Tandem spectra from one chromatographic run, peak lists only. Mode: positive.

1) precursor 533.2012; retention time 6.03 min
|mz|Int.|
|---|---|
|362.1273|1000|
|163.0745|187|
|503.1343|120|
|105.0336|108|
|363.1321|104|
|399.1106|87|
|521.1487|69|
|301.1096|48|
|504.1396|40|

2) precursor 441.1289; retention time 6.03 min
|mz|Int.|
|---|---|
|163.0751|1000|
|101.0704|271|
|164.0805|120|
|105.0330|107|
|343.1516|55|

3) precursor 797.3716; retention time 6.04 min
|mz|Int.|
|---|---|
|455.2250|1000|
|365.1357|500|
|793.4771|277|
|793.9786|270|
|456.2285|225|
|794.4811|190|
|366.1396|106|
|794.9790|62|
|457.2286|50|

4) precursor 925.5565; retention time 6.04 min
|mz|Int.|
|---|---|
|925.5560|1000|
|922.0082|768|
|923.5750|319|
|923.0282|203|
|923.0709|184|
|133.0873|177|
|789.9923|133|
|89.0598|111|
|321.9279|79|
|677.9636|55|
|882.5013|54|
|921.6006|45|
|407.2010|43|
|166.0914|40|
|883.0011|39|
|247.9340|36|
|221.1434|34|
|121.0639|33|

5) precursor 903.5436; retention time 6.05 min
|mz|Int.|
|---|---|
|903.5449|1000|
|901.5605|305|
|901.0648|241|
|133.0870|127|
|89.0587|81|
|247.2032|58|
|131.0720|43|
|893.0416|33|
|365.1364|29|
|177.1104|29|
|248.2076|28|
|900.5228|28|
|144.0783|27|
|165.0923|26|
|899.5923|25|
|463.2604|24|
|856.9959|24|
|327.2033|23|

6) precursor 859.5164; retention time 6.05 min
|mz|Int.|
|---|---|
|859.5175|1000|
|857.5399|378|
|857.0340|280|
|89.0583|102|
|133.0851|92|
|855.5901|80|
|247.2070|51|
|291.2325|51|
|177.1132|50|
|856.5242|38|
|221.1376|38|
|849.0421|35|
|121.0650|34|
|210.1235|30|
|418.2648|25|
|166.0941|25|
|816.4641|25|
|817.4586|24|

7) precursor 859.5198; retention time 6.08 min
|mz|Int.|
|---|---|
|859.5168|1000|
|857.0368|438|
|857.5405|427|
|133.0856|117|
|89.0589|80|
|177.1121|64|
|291.2328|57|
|247.2061|53|
|221.1386|45|
|855.5723|38|
|407.2076|32|
|121.0642|32|
|451.2248|28|
|856.0618|27|
|495.2586|25|
|849.0292|24|
|816.9647|22|
|816.4619|21|

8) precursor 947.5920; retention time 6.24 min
|mz|Int.|
|---|---|
|947.5905|1000|
|943.6350|65|
|944.6372|27|
|861.4819|19|
|353.2030|13|
|248.2122|12|
|945.6373|12|
|649.4206|11|
|89.0579|11|
|287.1563|10|
|945.5748|10|
|862.4825|9|
|247.2086|9|
|595.3382|8|
|133.0854|8|
|649.3054|7|
|165.0911|7|
|177.1084|7|

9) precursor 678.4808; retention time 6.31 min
|mz|Int.|
|---|---|
|365.1352|1000|
|678.4769|841|
|337.1068|649|
|379.1547|460|
|133.0849|313|
|89.0574|233|
|661.4504|182|
|366.1415|174|
|380.1600|172|
|291.2333|161|
|177.1089|146|
|165.0912|133|
|166.0942|116|
|247.2060|112|
|662.4451|79|
|87.0456|66|
|184.0751|66|
|338.1085|65|

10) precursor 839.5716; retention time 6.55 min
|mz|Int.|
|---|---|
|839.5707|1000|
|835.6246|40|
|836.6245|24|
|133.0850|9|
|89.0603|8|
|501.2574|8|
|837.6179|6|
|837.5643|6|

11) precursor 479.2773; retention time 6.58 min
|mz|Int.|
|---|---|
|219.0055|1000|
|479.2766|699|
|136.9996|519|
|349.1418|428|
|405.2034|292|
|465.3809|281|
|191.0104|257|
|423.2131|195|
|293.0787|147|
|275.0672|123|
|193.0626|104|
|200.9957|83|
|147.0211|81|
|237.0138|78|
|220.0090|76|
|350.1453|70|
|173.0013|66|
|424.2189|62|

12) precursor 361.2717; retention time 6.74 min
|mz|Int.|
|---|---|
|361.2722|1000|
|163.0757|179|
|164.0854|48|
|285.2525|25|
|137.1387|22|
|157.1076|22|
|201.1617|22|
|116.9877|19|
|203.0868|19|
|149.1305|18|
|135.1201|17|
|139.1075|17|
|279.2308|16|
|201.1266|16|
|161.1340|15|
|358.7799|15|
|76.9832|14|
|359.2539|14|

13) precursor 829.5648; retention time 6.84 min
|mz|Int.|
|---|---|
|355.2826|1000|
|356.2873|211|
|497.2716|103|

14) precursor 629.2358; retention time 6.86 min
|mz|Int.|
|---|---|
|629.2357|1000|
|261.1096|180|
|409.1287|101|
|89.0603|91|
|507.2043|57|
|133.0833|47|
|149.0607|47|
|611.4656|38|
|177.1132|30|
|337.0990|30|
|410.1289|27|
|325.2002|26|
|627.4391|25|
|627.3499|21|
|441.8848|19|
|203.1846|17|
|311.2528|17|
|326.2089|16|

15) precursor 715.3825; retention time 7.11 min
|mz|Int.|
|---|---|
|337.1049|1000|
|338.1080|247|
|401.2645|115|

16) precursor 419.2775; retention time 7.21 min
|mz|Int.|
|---|---|
|419.2777|1000|
|417.2996|179|
|251.0449|18|
|417.2451|17|
|185.0957|16|
|237.0554|13|
|93.0674|13|
|273.1372|13|
|93.9240|12|
|307.3031|12|
|113.0494|11|
|404.3108|11|
|235.1464|10|
|241.1570|10|
|285.1903|10|
|157.0920|10|
|255.1406|10|
|277.1987|10|

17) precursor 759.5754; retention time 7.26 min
|mz|Int.|
|---|---|
|403.2820|1000|
|404.2855|281|
|379.2827|257|
|380.2837|56|
|405.2948|40|

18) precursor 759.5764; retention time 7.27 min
|mz|Int.|
|---|---|
|403.2818|1000|
|404.2856|239|
|379.2843|231|
|380.2844|64|
|405.2869|41|

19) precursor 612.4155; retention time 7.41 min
|mz|Int.|
|---|---|
|612.4136|1000|
|117.0915|147|
|215.1487|101|
|186.1254|70|
|277.2240|62|
|609.3758|56|
|608.8848|55|
|133.0894|51|
|81.0313|43|
|609.4517|41|
|610.3378|41|
|175.1330|40|
|303.2196|39|
|447.2961|39|
|601.9206|37|
|186.0223|37|
|273.1770|37|
|215.1234|36|

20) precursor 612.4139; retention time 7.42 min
|mz|Int.|
|---|---|
|612.4160|1000|
|175.1326|60|
|244.1688|58|
|610.4248|52|
|186.1237|49|
|315.0972|47|
|117.0863|44|
|609.9214|41|
|180.9885|40|
|81.0306|36|
|608.8627|36|
|269.1394|34|
|609.3790|29|
|215.1436|29|
|389.2131|29|
|99.0084|26|
|179.0674|26|
|89.0238|26|

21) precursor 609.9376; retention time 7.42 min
|mz|Int.|
|---|---|
|608.3737|1000|
|215.1458|717|
|117.0924|689|
|175.1332|550|
|598.3859|544|
|607.4188|483|
|608.4175|478|
|186.1255|467|
|245.1596|456|
|595.3140|450|
|609.9298|444|
|233.1773|417|
|244.1678|378|
|277.2124|355|
|273.1878|344|
|89.0596|300|
|606.4116|300|
|601.9137|289|

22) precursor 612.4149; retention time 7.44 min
|mz|Int.|
|---|---|
|612.4121|1000|
|595.3233|87|
|117.0904|71|
|175.1358|65|
|601.4192|56|
|186.1230|44|
|447.2921|43|
|269.1371|43|
|610.4305|42|
|609.3302|37|
|315.0968|30|
|608.8701|29|
|609.9467|29|
|609.8727|27|
|561.2425|26|
|609.4060|25|
|273.1881|25|
|180.9861|24|

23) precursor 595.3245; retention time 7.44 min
|mz|Int.|
|---|---|
|180.9891|1000|
|595.3187|665|
|593.2765|628|
|521.2534|394|
|99.0065|310|
|579.3281|249|
|539.2661|235|
|367.1952|215|
|409.1300|212|
|173.0883|190|
|505.2338|184|
|293.1118|165|
|108.0824|154|
|262.9940|148|
|162.9770|145|
|593.3801|145|
|117.0921|142|
|592.4014|140|

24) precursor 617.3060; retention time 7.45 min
|mz|Int.|
|---|---|
|617.3075|1000|
|269.1348|104|
|315.0972|86|
|615.4501|81|
|259.0410|62|
|179.0677|62|
|613.4252|59|
|613.9258|42|
|614.4088|40|
|561.2375|39|
|331.0942|29|
|389.1725|28|
|543.2277|24|
|615.3751|19|
|275.0265|19|
|600.4322|19|
|163.0753|18|
|411.2200|18|

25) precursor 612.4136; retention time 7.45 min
|mz|Int.|
|---|---|
|612.4166|1000|
|609.3309|98|
|244.1641|62|
|610.3414|57|
|609.9347|50|
|215.1432|46|
|180.9904|45|
|175.1324|42|
|315.0983|41|
|595.3281|41|
|117.0912|33|
|545.3679|33|
|186.1280|32|
|233.1730|27|
|609.4015|26|
|186.1100|25|
|267.1597|25|
|447.2901|25|

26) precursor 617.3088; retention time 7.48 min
|mz|Int.|
|---|---|
|617.3064|1000|
|315.0947|189|
|269.1332|107|
|179.0702|80|
|561.2438|73|
|614.4340|58|
|389.1686|55|
|259.0359|51|
|333.1064|39|
|275.0260|37|
|615.4070|34|
|261.1098|33|
|487.1683|32|
|615.4586|32|
|543.2186|31|
|599.4208|29|
|613.9357|28|
|401.2873|27|

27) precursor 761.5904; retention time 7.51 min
|mz|Int.|
|---|---|
|403.2834|1000|
|404.2871|293|
|381.2980|102|
|405.2858|56|

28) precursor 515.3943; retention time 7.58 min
|mz|Int.|
|---|---|
|515.3951|1000|
|513.3540|103|
|325.2031|35|
|455.3647|32|
|487.8074|30|
|513.2953|29|
|498.3689|28|
|256.2702|25|
|512.3110|25|
|494.3033|23|
|175.1046|22|
|350.2098|22|
|100.1091|21|
|291.1278|21|
|347.2227|21|
|122.0730|20|
|123.0771|20|
|201.1670|20|

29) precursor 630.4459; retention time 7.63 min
|mz|Int.|
|---|---|
|117.0927|1000|
|175.1356|752|
|619.3948|707|
|619.8948|605|
|233.1752|587|
|627.4175|494|
|215.1452|455|
|244.1645|431|
|273.1840|344|
|621.4315|326|
|99.0787|315|
|186.1261|309|
|115.0750|291|
|81.0324|285|
|447.2932|276|
|620.3937|269|
|89.0587|240|
|489.3435|231|

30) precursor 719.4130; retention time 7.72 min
|mz|Int.|
|---|---|
|337.1050|1000|
|338.1081|205|
|405.3026|46|
|717.4943|42|

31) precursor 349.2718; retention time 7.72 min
|mz|Int.|
|---|---|
|349.2691|1000|
|314.1542|99|
|132.0838|96|
|83.0891|87|
|135.0822|72|
|287.1543|60|
|195.1440|54|
|331.2669|48|

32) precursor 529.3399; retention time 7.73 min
|mz|Int.|
|---|---|
|251.0543|1000|
|325.1297|820|
|381.1876|678|
|223.0577|544|
|269.0639|479|
|151.0761|430|
|195.0662|402|
|353.1901|317|
|252.0549|222|
|527.3932|211|
|149.0600|157|
|526.3800|147|
|382.1996|144|
|198.0859|139|
|251.1267|131|
|153.0199|124|
|526.3286|113|
|207.1745|108|

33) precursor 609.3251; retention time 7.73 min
|mz|Int.|
|---|---|
|609.3229|1000|
|597.3776|307|
|471.3303|221|
|430.7575|180|
|607.4341|178|
|597.8825|173|
|607.4124|157|
|479.2611|147|
|577.3892|137|
|603.4073|127|
|578.4033|119|
|559.3723|117|
|606.3926|117|
|527.3041|109|
|220.1662|104|
|507.2462|102|
|227.1177|99|
|177.1066|96|

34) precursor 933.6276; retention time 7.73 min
|mz|Int.|
|---|---|
|929.5950|1000|
|551.3222|685|
|930.5998|593|
|489.3398|200|
|552.3328|194|
|931.5828|171|
|553.3419|106|
|931.6805|103|
|595.3180|102|
|533.3703|101|
|578.3902|88|
|445.3212|87|
|411.1424|74|
|515.3649|64|
|471.3278|61|
|490.3378|57|
|89.0606|53|
|933.6230|52|

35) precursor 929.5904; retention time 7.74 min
|mz|Int.|
|---|---|
|929.5939|1000|
|489.3418|146|
|533.3765|108|
|445.3136|101|
|595.3163|99|
|471.3368|90|
|926.6991|78|
|551.3142|74|
|411.1344|69|
|455.1742|66|
|89.0601|63|
|927.5634|63|
|926.5667|61|
|402.2935|60|
|323.0852|58|
|357.2600|56|
|551.3503|56|
|926.6436|56|

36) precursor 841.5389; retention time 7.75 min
|mz|Int.|
|---|---|
|841.5463|1000|
|489.3380|239|
|367.1155|160|
|445.3086|140|
|323.0963|132|
|838.5983|102|
|401.2855|86|
|490.3461|86|
|839.5322|75|
|551.2900|59|
|838.6607|52|
|199.1387|51|
|411.1451|51|
|552.2618|49|
|837.5978|46|
|820.5608|45|
|837.5357|44|
|357.2742|43|

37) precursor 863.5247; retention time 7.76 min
|mz|Int.|
|---|---|
|863.5245|1000|
|859.5850|67|
|551.3215|49|
|861.5795|43|
|489.3407|42|
|860.5396|34|
|859.4487|32|
|861.5160|32|
|859.5213|30|
|337.1046|28|
|357.2598|27|
|381.2899|27|
|623.6520|27|
|861.0462|26|
|705.1523|25|
|860.5020|25|
|303.2018|24|
|837.3146|24|

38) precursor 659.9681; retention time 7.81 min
|mz|Int.|
|---|---|
|117.0916|1000|
|175.1340|695|
|215.1482|483|
|186.1267|376|
|233.1719|316|
|273.1894|289|
|506.3416|269|
|657.4118|234|
|563.3782|231|
|118.0922|212|
|643.4639|212|
|115.0766|203|
|244.1641|203|
|81.0332|173|
|244.1348|170|
|621.4172|170|
|626.4282|168|
|658.4120|157|

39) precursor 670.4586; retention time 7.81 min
|mz|Int.|
|---|---|
|670.4586|1000|
|667.5134|146|
|117.0905|70|
|175.1345|70|
|667.9901|67|
|668.4919|64|
|563.3796|54|
|215.1423|50|
|273.1859|46|
|668.3835|41|
|302.2072|38|
|244.1637|32|
|659.4677|31|
|233.1713|30|
|667.4454|27|
|81.0691|26|
|389.2448|25|
|447.2900|25|

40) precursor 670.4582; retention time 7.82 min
|mz|Int.|
|---|---|
|670.4601|1000|
|667.5150|132|
|667.9821|96|
|117.0906|59|
|667.4426|55|
|668.4797|54|
|215.1455|50|
|273.1809|42|
|233.1752|41|
|244.1593|40|
|175.1335|39|
|186.1238|39|
|99.0802|37|
|505.3356|35|
|447.2940|30|
|659.4628|29|
|157.1065|27|
|659.9625|27|

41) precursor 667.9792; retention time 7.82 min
|mz|Int.|
|---|---|
|665.4325|1000|
|667.9769|902|
|117.0906|699|
|244.1629|497|
|666.4489|458|
|215.1472|342|
|186.1221|301|
|273.1870|280|
|659.9785|277|
|659.4789|214|
|563.3813|199|
|175.1340|179|
|505.3330|179|
|357.2600|176|
|365.1328|176|
|447.2857|167|
|175.0712|158|
|302.7087|155|

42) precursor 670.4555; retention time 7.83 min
|mz|Int.|
|---|---|
|670.4577|1000|
|667.5132|92|
|186.1201|67|
|668.4814|63|
|175.1327|51|
|117.0928|44|
|81.0339|37|
|273.1928|33|
|659.9676|32|
|659.4723|32|
|667.4493|30|
|215.1429|29|
|331.2342|27|
|505.3419|27|
|99.0782|25|
|353.2631|24|
|389.2487|22|
|244.1660|20|

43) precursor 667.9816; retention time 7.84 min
|mz|Int.|
|---|---|
|665.4387|1000|
|667.9785|789|
|117.0884|590|
|244.1631|447|
|175.1327|379|
|233.1741|367|
|666.4427|364|
|186.1247|344|
|331.2303|344|
|313.2024|324|
|273.1877|322|
|118.0949|266|
|357.2608|256|
|311.2997|198|
|365.1391|196|
|603.4099|181|
|563.3810|166|
|291.2185|163|

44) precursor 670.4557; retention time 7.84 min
|mz|Int.|
|---|---|
|670.4583|1000|
|667.9807|114|
|667.5082|72|
|668.4824|66|
|186.1224|59|
|117.0895|54|
|244.1665|43|
|659.4631|43|
|215.1465|34|
|233.1736|33|
|660.4646|29|
|667.4506|27|
|101.0957|25|
|563.3875|25|
|659.9719|24|
|331.2141|23|
|302.2136|22|
|273.1841|20|

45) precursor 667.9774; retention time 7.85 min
|mz|Int.|
|---|---|
|667.9827|1000|
|665.4362|948|
|175.1342|673|
|117.0900|425|
|215.1427|368|
|244.1640|357|
|659.4650|352|
|233.1764|338|
|115.0741|283|
|357.2581|283|
|273.1888|275|
|389.2532|264|
|447.2868|251|
|564.3787|237|
|274.1890|232|
|666.4392|232|
|659.9686|215|
|505.3385|210|

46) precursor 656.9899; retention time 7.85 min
|mz|Int.|
|---|---|
|117.0906|1000|
|186.1250|834|
|233.1773|781|
|215.1448|496|
|175.1319|399|
|244.1656|314|
|157.1046|307|
|99.0820|260|
|389.2520|260|
|505.3401|223|
|115.0749|219|
|331.2068|210|
|621.4158|201|
|447.3046|180|
|273.1879|151|
|563.3837|150|
|313.1982|146|
|108.0861|143|

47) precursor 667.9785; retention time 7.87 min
|mz|Int.|
|---|---|
|667.9836|1000|
|665.4415|928|
|215.1469|631|
|665.3934|336|
|666.4340|325|
|244.1659|264|
|666.4759|217|
|659.9681|215|
|186.1251|203|
|273.1923|196|
|233.1773|171|
|447.2935|159|
|621.4218|150|
|331.2173|140|
|157.1012|138|
|173.1227|131|
|389.2508|131|
|563.3737|131|

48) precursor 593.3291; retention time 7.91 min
|mz|Int.|
|---|---|
|593.3295|1000|
|537.2706|271|
|590.4010|171|
|591.3802|143|
|310.3089|134|
|421.3504|119|
|366.0116|106|
|117.0902|95|
|327.3448|95|
|499.2862|95|
|519.2507|93|
|481.1861|91|
|316.1811|89|
|531.3823|74|
|583.4685|71|
|590.3425|71|
|590.4544|67|
|310.2365|65|

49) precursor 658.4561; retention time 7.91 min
|mz|Int.|
|---|---|
|117.0921|1000|
|175.1352|562|
|186.1236|480|
|81.0298|415|
|185.1195|388|
|115.0744|365|
|243.1583|355|
|215.1450|329|
|563.3789|296|
|157.1136|253|
|389.2539|243|
|655.4916|191|
|233.1725|188|
|503.3235|174|
|331.1995|171|
|173.1297|164|
|251.1298|164|
|264.1776|164|

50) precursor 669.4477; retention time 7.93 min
|mz|Int.|
|---|---|
|669.4462|1000|
|666.4427|227|
|115.0736|181|
|667.4841|172|
|214.1401|140|
|407.1996|137|
|667.8103|135|
|447.3021|117|
|232.9838|104|
|233.0289|87|
|465.1856|84|
|325.1917|75|
|503.3148|71|
|621.4398|71|
|667.5912|66|
|169.0148|63|
|197.0072|63|
|195.0420|60|

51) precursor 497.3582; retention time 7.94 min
|mz|Int.|
|---|---|
|381.2762|1000|
|495.3457|927|
|494.5715|860|
|421.3015|262|
|495.2694|257|
|480.4088|246|
|179.1033|212|
|107.0872|201|
|298.3505|190|
|308.2117|190|
|440.3207|190|
|124.9047|179|
|125.1348|173|
|261.2299|162|
|277.2166|156|
|150.0654|151|
|271.2028|151|
|138.1364|140|

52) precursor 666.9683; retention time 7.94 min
|mz|Int.|
|---|---|
|665.4435|1000|
|117.0911|364|
|115.0753|220|
|664.4548|202|
|578.3862|179|
|357.2620|159|
|664.5510|157|
|663.4633|154|
|393.1975|134|
|233.0245|126|
|233.1687|124|
|664.6310|124|
|313.2388|121|
|185.1178|119|
|243.1673|116|
|273.2028|109|
|366.1490|101|
|277.1182|96|

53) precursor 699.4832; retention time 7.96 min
|mz|Int.|
|---|---|
|699.4766|1000|
|697.5050|187|
|99.0802|114|
|233.1761|91|
|117.0907|90|
|571.2771|84|
|224.1732|66|
|696.4742|64|
|688.4823|60|
|696.9906|60|
|461.2779|54|
|167.1469|53|
|275.0897|53|
|387.2444|49|
|155.0372|47|
|257.2134|46|
|302.2057|46|
|671.8983|46|

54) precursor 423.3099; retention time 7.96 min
|mz|Int.|
|---|---|
|423.3084|1000|
|311.1281|70|
|259.2378|48|
|229.1920|45|
|180.9946|41|
|293.1123|37|
|95.0865|37|
|421.2372|34|
|161.1293|32|
|195.1182|32|
|309.2200|28|
|408.3683|27|
|177.1612|26|
|287.2449|26|
|421.3561|26|
|189.1647|25|
|345.8452|25|
|397.9917|25|

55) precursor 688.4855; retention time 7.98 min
|mz|Int.|
|---|---|
|117.0903|1000|
|175.1321|502|
|215.1462|340|
|244.1679|308|
|273.1885|265|
|291.2169|239|
|233.1776|204|
|234.1835|190|
|197.0064|183|
|357.2809|174|
|685.4706|169|
|497.2677|164|
|685.5273|164|
|685.4139|153|
|686.5215|146|
|293.2276|136|
|479.2666|131|
|273.2430|122|

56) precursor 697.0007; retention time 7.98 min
|mz|Int.|
|---|---|
|117.0912|1000|
|696.9954|897|
|175.1304|596|
|694.4619|485|
|679.4620|427|
|694.5290|412|
|688.4880|375|
|360.2577|353|
|244.1698|338|
|685.9886|302|
|547.3401|294|
|235.1629|287|
|689.4894|287|
|693.4813|287|
|234.1768|279|
|505.3397|272|
|563.3898|272|
|233.1732|257|

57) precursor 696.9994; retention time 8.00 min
|mz|Int.|
|---|---|
|697.0031|1000|
|117.0891|433|
|175.1392|384|
|233.1815|257|
|621.4291|246|
|215.1444|190|
|244.1664|153|
|693.3923|151|
|115.0730|147|
|101.0944|140|
|447.3078|133|
|695.4713|133|
|186.1286|126|
|688.5055|115|
|243.1282|111|
|694.7778|106|
|137.1102|104|
|693.4384|102|

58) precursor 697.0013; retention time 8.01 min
|mz|Int.|
|---|---|
|697.0079|1000|
|117.0912|868|
|186.1307|547|
|233.1784|509|
|505.3424|434|
|331.2099|411|
|175.1329|389|
|447.2977|362|
|389.2686|309|
|215.1443|302|
|429.2888|298|
|291.2213|294|
|302.2142|272|
|679.4650|272|
|255.1599|264|
|273.1830|241|
|313.1987|234|
|244.1672|211|

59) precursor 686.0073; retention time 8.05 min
|mz|Int.|
|---|---|
|215.1443|1000|
|117.0910|880|
|273.1858|694|
|186.1246|684|
|244.1657|627|
|175.1339|567|
|389.2595|508|
|99.0802|451|
|233.1729|392|
|447.2951|361|
|302.2079|308|
|185.1134|280|
|115.0770|265|
|157.1095|263|
|118.0932|257|
|331.2148|257|
|291.2166|255|
|563.3792|245|

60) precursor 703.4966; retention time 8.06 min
|mz|Int.|
|---|---|
|699.9808|1000|
|700.4798|521|
|700.9838|217|
|699.4785|139|
|703.4991|138|
|701.4857|50|
|365.1383|42|

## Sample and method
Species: Homo sapiens
Mass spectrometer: maXis
Preparation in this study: Fecal extraction by standard SOP; Dionex UHPLC with Kinetex C18 column (50x2.1 mm), water/acetonitrile with 0.1% formic acid gradient, 13 min; Bruker maXis Impact HD qTOF, m/z 80-2000, data-dependent MS/MS.
Material: feces
Project: Danone fermentation study
